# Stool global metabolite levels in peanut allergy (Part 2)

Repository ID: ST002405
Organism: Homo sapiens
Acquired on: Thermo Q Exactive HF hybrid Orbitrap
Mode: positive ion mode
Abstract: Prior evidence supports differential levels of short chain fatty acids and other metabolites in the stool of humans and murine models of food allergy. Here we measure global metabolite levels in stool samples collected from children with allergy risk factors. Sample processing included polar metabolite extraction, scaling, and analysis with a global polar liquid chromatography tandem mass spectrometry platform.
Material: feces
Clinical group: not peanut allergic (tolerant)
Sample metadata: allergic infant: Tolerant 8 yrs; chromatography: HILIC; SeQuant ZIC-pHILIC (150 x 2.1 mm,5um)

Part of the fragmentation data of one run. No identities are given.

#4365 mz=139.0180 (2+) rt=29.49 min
ProductMz	56.9657	69.0337	71.9846	72.0311	72.0510	75.1502	78.2393	78.3618	78.4305	78.4360	78.4537	85.7227	89.4983	89.7909	127.7822	131.8034	148.7199	153.7379
I	100	14	16	17	24	19	17	18	29	16	16	16	16	17	18	15	15	27

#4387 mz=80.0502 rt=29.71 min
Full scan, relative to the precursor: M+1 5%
ProductMz	53.0395	80.0503
I	1	100

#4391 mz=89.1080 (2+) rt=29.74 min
ProductMz	72.0451	72.0816	77.5117
I	3	100	1

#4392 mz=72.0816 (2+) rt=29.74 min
ProductMz	65.9597	66.0170	66.0335	68.6972	68.7271	68.7380	68.7555	68.7596	68.7768	72.0816	74.6458	74.7346	77.8215	77.9923	78.0181	78.0442	86.3607	89.2879
I	1	1	1	1	1	1	1	1	1	100	1	1	1	1	1	1	1	1

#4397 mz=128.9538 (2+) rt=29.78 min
ProductMz	62.9825	68.8125	68.9031	71.7085	71.7132	71.7482	74.7910	74.7956	78.0767	78.0812	81.5885	85.3376	85.3894	89.3517	93.6556	107.8785	128.9536	131.6364
I	20	3	2	4	3	2	4	2	4	3	3	3	2	3	3	3	100	2

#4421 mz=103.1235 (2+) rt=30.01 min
ProductMz	69.0707	75.0319	86.0971
I	8	1	100
